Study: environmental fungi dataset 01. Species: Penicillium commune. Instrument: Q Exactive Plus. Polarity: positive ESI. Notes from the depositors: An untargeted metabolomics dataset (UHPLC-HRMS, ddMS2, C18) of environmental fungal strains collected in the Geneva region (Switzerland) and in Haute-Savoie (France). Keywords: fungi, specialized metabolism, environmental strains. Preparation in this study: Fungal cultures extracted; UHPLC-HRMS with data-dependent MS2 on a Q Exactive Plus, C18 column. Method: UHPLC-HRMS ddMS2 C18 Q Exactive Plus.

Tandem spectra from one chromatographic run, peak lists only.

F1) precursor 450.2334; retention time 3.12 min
Mass: 55.055, 83.050, 111.045, 113.060, 127.076, 155.070, 173.081, 217.107, 389.181, 433.207, 450.234
intensity: 10, 18, 23, 5, 8, 66, 17, 10, 9, 100, 32

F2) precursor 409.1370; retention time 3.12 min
Mass: 291.110, 309.121, 377.111, 409.137
intensity: 22, 90, 20, 100

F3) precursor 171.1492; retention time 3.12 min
Mass: 55.055, 69.071, 72.045, 83.086, 89.072, 93.070, 97.008, 126.956, 144.966, 148.018, 171.149
intensity: 11, 5, 53, 16, 64, 3, 6, 5, 3, 9, 100

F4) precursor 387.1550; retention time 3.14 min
Mass: 169.052, 184.076, 185.084, 186.091, 226.123, 269.128, 369.145
intensity: 6, 100, 3, 3, 20, 15, 33

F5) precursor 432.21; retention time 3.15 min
Mass: 184.076, 226.122, 269.129, 369.145, 387.156, 432.214
intensity: 100, 16, 14, 44, 27, 10

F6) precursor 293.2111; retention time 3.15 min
Mass: 55.055, 67.055, 69.071, 79.055, 81.071, 83.086, 91.055, 93.071, 95.086, 97.065, 99.081, 105.071, 107.086, 119.086, 121.101, 131.086, 133.101, 135.117, 145.101, 147.117, 149.096, 159.117, 161.132, 163.112, 239.180, 257.190, 275.201, 293.212
intensity: 6, 35, 52, 24, 41, 6, 16, 23, 19, 17, 12, 20, 13, 15, 12, 9, 12, 10, 11, 11, 18, 12, 10, 13, 6, 14, 53, 100

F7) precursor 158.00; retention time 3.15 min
Mass: 78.998, 97.008, 106.992, 125.003, 148.019
intensity: 15, 49, 30, 100, 3

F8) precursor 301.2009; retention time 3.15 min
Mass: 55.055, 67.055, 69.034, 69.071, 71.086, 79.055, 81.071, 85.102, 91.055, 93.071, 95.086, 99.081, 105.070, 107.086, 111.045, 111.081, 113.097, 117.070, 129.055, 131.086, 135.081, 151.112, 153.091, 165.128, 171.102, 195.174, 247.170, 265.180
intensity: 7, 40, 8, 16, 24, 31, 22, 20, 25, 100, 22, 26, 30, 36, 7, 53, 18, 13, 28, 8, 33, 12, 58, 7, 33, 8, 20, 36

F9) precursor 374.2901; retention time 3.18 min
Mass: 65.919, 65.923, 69.071, 86.097, 132.102, 165.128, 183.138, 293.211, 311.221, 374.290
intensity: 9, 4, 4, 100, 50, 3, 3, 27, 15, 66

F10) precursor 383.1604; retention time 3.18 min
Mass: 70.066, 140.071, 156.081, 169.053, 182.081, 184.076, 226.123, 351.171, 365.149, 383.160
intensity: 2, 5, 4, 5, 41, 66, 6, 5, 4, 100

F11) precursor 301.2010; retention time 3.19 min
Mass: 67.055, 69.034, 69.071, 71.086, 79.055, 81.071, 83.086, 85.102, 91.055, 93.070, 95.050, 95.086, 99.081, 105.070, 107.086, 111.081, 113.097, 117.070, 129.055, 135.081, 153.091, 171.102, 195.175, 219.175, 223.169, 247.169, 265.180, 283.190
intensity: 37, 12, 7, 12, 31, 13, 17, 11, 23, 100, 11, 20, 17, 26, 31, 48, 20, 16, 26, 35, 54, 37, 11, 7, 6, 24, 42, 11

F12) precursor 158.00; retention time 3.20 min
Mass: 78.998, 97.008, 106.992, 125.003, 139.018, 148.019
intensity: 16, 48, 28, 100, 4, 3

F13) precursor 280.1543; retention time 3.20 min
Mass: 55.019, 57.071, 71.050, 83.050, 96.045, 112.040, 121.101, 124.040, 133.101, 138.055, 139.112, 140.034, 142.050, 149.024, 150.027, 164.071, 188.071, 192.066, 206.081, 216.102, 244.133, 262.144
intensity: 5, 4, 4, 8, 3, 9, 15, 100, 5, 3, 23, 24, 13, 6, 3, 3, 4, 8, 12, 5, 18, 23

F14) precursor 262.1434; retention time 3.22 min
Mass: 83.050, 121.101, 124.039, 139.112, 142.050, 206.081, 244.133, 262.144
intensity: 7, 9, 100, 27, 11, 14, 20, 72

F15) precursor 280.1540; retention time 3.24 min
Mass: 55.019, 57.071, 93.070, 112.040, 121.102, 124.040, 139.112, 140.034, 142.050, 149.023, 150.027, 192.066, 206.081, 244.133, 262.143
intensity: 3, 3, 6, 8, 14, 100, 24, 25, 9, 8, 3, 8, 10, 17, 23

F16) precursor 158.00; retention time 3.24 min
Mass: 78.998, 97.008, 106.992, 125.003, 139.018, 148.019
intensity: 15, 50, 28, 100, 4, 4

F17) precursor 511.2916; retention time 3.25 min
Mass: 55.055, 65.961, 72.081, 120.081, 166.086, 171.149, 219.149, 247.144, 265.154, 346.213, 511.292
intensity: 6, 4, 76, 100, 6, 3, 36, 21, 15, 7, 58

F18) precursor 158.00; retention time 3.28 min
Mass: 57.071, 78.998, 97.008, 102.092, 106.992, 125.003, 139.018, 148.019
intensity: 7, 15, 46, 21, 30, 100, 4, 3

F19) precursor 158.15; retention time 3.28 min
Mass: 57.071, 78.998, 97.008, 102.092, 106.992, 125.003, 139.018, 148.019
intensity: 7, 15, 50, 27, 27, 100, 4, 4

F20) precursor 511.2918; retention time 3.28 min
Mass: 55.055, 72.082, 103.055, 120.081, 166.086, 171.149, 219.149, 247.144, 265.155, 346.213, 511.292
intensity: 7, 82, 3, 100, 10, 3, 47, 23, 20, 15, 95

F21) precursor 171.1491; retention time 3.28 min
Mass: 55.055, 69.071, 72.045, 83.086, 88.953, 89.072, 97.008, 125.097, 126.956, 130.008, 144.966, 148.018, 171.149
intensity: 11, 3, 55, 14, 3, 58, 5, 3, 5, 5, 3, 6, 100

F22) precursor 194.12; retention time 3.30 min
Mass: 58.066, 107.050, 135.044, 137.060, 141.970, 149.060, 170.973, 194.118
intensity: 15, 12, 48, 3, 2, 2, 4, 100

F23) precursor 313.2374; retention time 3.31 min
Mass: 67.055, 69.071, 71.086, 79.055, 81.071, 83.086, 91.055, 93.070, 95.086, 99.081, 105.071, 107.086, 111.081, 119.086, 121.101, 123.117, 145.101, 147.117, 151.112, 161.132, 163.112, 165.128, 179.143, 183.138, 241.196, 259.206, 277.217, 295.228
intensity: 49, 34, 35, 31, 87, 20, 34, 28, 43, 33, 31, 23, 10, 38, 37, 27, 11, 100, 39, 18, 20, 99, 16, 36, 15, 20, 90, 22

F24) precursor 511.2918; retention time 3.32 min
Mass: 55.055, 72.082, 120.081, 166.086, 171.149, 199.145, 219.149, 247.144, 265.154, 346.212, 511.292
intensity: 7, 88, 100, 8, 4, 4, 43, 26, 17, 10, 77

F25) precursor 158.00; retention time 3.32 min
Mass: 57.071, 78.998, 97.008, 102.092, 106.992, 125.003, 139.018, 148.019, 158.003
intensity: 5, 15, 47, 17, 29, 100, 5, 4, 3

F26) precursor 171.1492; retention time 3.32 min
Mass: 55.055, 69.071, 72.045, 83.086, 88.953, 89.072, 97.008, 120.024, 126.956, 130.008, 144.966, 148.019, 171.149
intensity: 10, 4, 57, 15, 3, 63, 6, 3, 4, 4, 3, 6, 100

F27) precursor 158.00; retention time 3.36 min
Mass: 78.998, 97.008, 102.092, 106.992, 125.003, 139.018, 148.019
intensity: 16, 51, 8, 29, 100, 4, 4

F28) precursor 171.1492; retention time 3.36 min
Mass: 55.055, 69.071, 72.045, 83.086, 89.072, 97.008, 126.956, 130.008, 144.966, 148.019, 171.149
intensity: 9, 5, 54, 15, 64, 7, 5, 3, 4, 7, 100

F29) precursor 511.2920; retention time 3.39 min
Mass: 55.055, 72.082, 120.081, 166.087, 171.150, 219.149, 247.145, 265.155, 346.211, 511.293
intensity: 9, 90, 100, 9, 3, 43, 27, 21, 13, 92

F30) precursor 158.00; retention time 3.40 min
Mass: 78.998, 97.008, 102.092, 106.992, 125.003, 139.018, 148.019
intensity: 16, 51, 7, 27, 100, 4, 3

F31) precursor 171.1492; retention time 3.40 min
Mass: 55.055, 69.071, 72.045, 83.086, 88.953, 89.072, 97.008, 126.956, 130.008, 144.966, 148.019, 171.149
intensity: 12, 6, 55, 14, 3, 56, 4, 3, 3, 3, 8, 100

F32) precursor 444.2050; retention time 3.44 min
Mass: 61.012, 70.029, 89.006, 112.040, 124.040, 128.034, 140.034, 170.027, 172.007, 175.148, 180.012, 182.027, 198.023, 200.038, 216.033, 246.043, 262.038, 408.185, 426.195, 444.206
intensity: 17, 5, 18, 16, 17, 3, 43, 3, 13, 6, 3, 14, 28, 4, 36, 16, 86, 8, 31, 100

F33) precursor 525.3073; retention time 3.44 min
Mass: 55.055, 69.071, 72.082, 86.097, 120.081, 166.086, 185.165, 219.150, 233.165, 247.144, 261.160, 265.155, 279.171, 360.229, 525.308
intensity: 3, 9, 50, 82, 97, 10, 4, 28, 34, 15, 12, 10, 11, 18, 100

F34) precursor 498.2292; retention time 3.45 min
Mass: 57.071, 95.086, 98.006, 112.022, 126.001, 128.034, 143.028, 144.012, 168.011, 180.012, 181.159, 189.033, 196.006, 208.007, 215.049, 283.038, 298.050, 299.035, 310.202, 312.065, 342.151, 360.164, 445.179, 462.206, 463.191, 480.217, 481.200, 498.231
intensity: 4, 3, 4, 10, 11, 4, 4, 27, 5, 83, 4, 11, 44, 11, 9, 16, 14, 18, 9, 5, 16, 22, 4, 4, 38, 72, 27, 100

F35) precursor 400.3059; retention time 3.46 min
Mass: 55.055, 86.097, 132.102, 400.306
intensity: 3, 100, 68, 65

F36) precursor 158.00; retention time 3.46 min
Mass: 78.998, 97.008, 102.092, 106.992, 125.003, 139.018, 148.019
intensity: 16, 49, 4, 29, 100, 4, 3

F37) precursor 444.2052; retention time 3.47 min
Mass: 58.996, 61.012, 70.030, 86.097, 89.006, 91.055, 96.895, 105.000, 107.086, 112.040, 119.086, 123.083, 124.040, 140.035, 156.012, 172.007, 175.148, 180.011, 182.028, 198.022, 216.033, 246.043, 253.215, 262.038, 268.286, 408.184, 426.194, 444.206
intensity: 3, 27, 4, 4, 24, 3, 3, 3, 3, 17, 3, 3, 20, 56, 4, 18, 5, 5, 18, 35, 46, 18, 3, 85, 3, 14, 34, 100

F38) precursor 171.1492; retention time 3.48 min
Mass: 55.055, 69.071, 72.045, 83.086, 89.072, 97.008, 120.023, 126.956, 130.008, 144.966, 148.018, 171.149
intensity: 10, 5, 56, 16, 57, 4, 3, 4, 3, 4, 6, 100

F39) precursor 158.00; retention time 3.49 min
Mass: 78.998, 97.008, 102.092, 106.992, 125.003, 139.018, 148.019
intensity: 16, 51, 4, 29, 100, 4, 3

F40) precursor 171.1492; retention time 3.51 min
Mass: 53.940, 55.055, 67.022, 69.071, 72.045, 83.086, 89.072, 97.008, 126.956, 130.008, 144.966, 148.018, 171.149
intensity: 4, 13, 2, 7, 61, 15, 64, 6, 3, 3, 3, 7, 100

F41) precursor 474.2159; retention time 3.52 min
Mass: 58.996, 59.920, 61.012, 66.100, 68.998, 74.007, 89.006, 100.022, 134.145, 170.045, 202.017, 230.048, 246.044, 292.049, 425.182, 456.205, 459.156, 474.216
intensity: 6, 5, 13, 36, 6, 6, 7, 7, 5, 11, 13, 6, 46, 100, 8, 9, 6, 34

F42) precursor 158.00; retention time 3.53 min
Mass: 78.998, 97.008, 102.092, 106.992, 125.003, 139.018
intensity: 15, 48, 3, 28, 100, 4

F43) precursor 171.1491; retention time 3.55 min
Mass: 53.940, 55.055, 69.071, 72.045, 83.086, 89.072, 97.008, 120.024, 126.955, 130.008, 144.966, 148.019, 153.128, 171.149
intensity: 3, 11, 6, 56, 16, 56, 7, 3, 3, 3, 4, 8, 3, 100

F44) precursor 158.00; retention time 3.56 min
Mass: 78.998, 97.008, 106.992, 125.003, 139.018, 148.019
intensity: 15, 51, 28, 100, 4, 4

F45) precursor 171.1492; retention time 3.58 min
Mass: 55.055, 67.021, 69.071, 72.045, 83.086, 89.072, 97.008, 126.955, 130.008, 148.019, 171.149
intensity: 12, 3, 6, 63, 18, 64, 6, 4, 3, 9, 100

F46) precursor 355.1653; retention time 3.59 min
Mass: 91.058, 112.040, 136.040, 142.050, 146.060, 154.050, 160.076, 200.106, 202.123, 214.123, 281.093, 308.902, 313.155, 337.156, 355.165
intensity: 4, 42, 14, 23, 46, 86, 3, 4, 36, 23, 5, 3, 3, 4, 100

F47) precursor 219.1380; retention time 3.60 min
Mass: 57.034, 79.055, 81.034, 81.070, 91.055, 93.034, 93.070, 95.050, 95.086, 105.070, 107.086, 117.070, 119.086, 121.065, 131.086, 135.081, 145.065, 145.101, 149.060, 159.117, 163.076, 173.132, 177.091, 191.143, 201.128, 219.138
intensity: 3, 9, 3, 3, 13, 5, 16, 6, 5, 8, 7, 15, 3, 18, 10, 24, 3, 3, 84, 9, 90, 11, 5, 14, 9, 100

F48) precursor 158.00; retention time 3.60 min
Mass: 78.998, 97.008, 102.092, 106.992, 125.003, 139.018, 148.019
intensity: 15, 50, 4, 27, 100, 5, 3

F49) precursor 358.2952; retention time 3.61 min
Mass: 67.055, 81.071, 83.086, 95.086, 135.118, 173.827, 175.097, 235.938, 277.217, 295.227
intensity: 11, 10, 10, 8, 7, 6, 24, 6, 100, 29

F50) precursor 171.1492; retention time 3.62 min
Mass: 55.055, 67.092, 69.071, 72.045, 83.086, 88.953, 89.072, 97.008, 120.024, 126.956, 129.070, 130.008, 144.966, 148.019, 171.149
intensity: 10, 3, 3, 58, 13, 3, 61, 5, 3, 4, 3, 3, 3, 10, 100

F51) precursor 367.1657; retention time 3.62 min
Mass: 65.902, 70.066, 98.060, 125.023, 140.071, 148.076, 160.076, 182.082, 184.076, 190.087, 192.066, 196.076, 226.123, 237.103, 262.123, 266.118, 279.150, 307.144, 325.155, 349.155, 350.139, 367.166
intensity: 3, 1, 2, 1, 2, 4, 20, 5, 2, 2, 1, 1, 5, 1, 1, 3, 1, 3, 3, 10, 2, 100
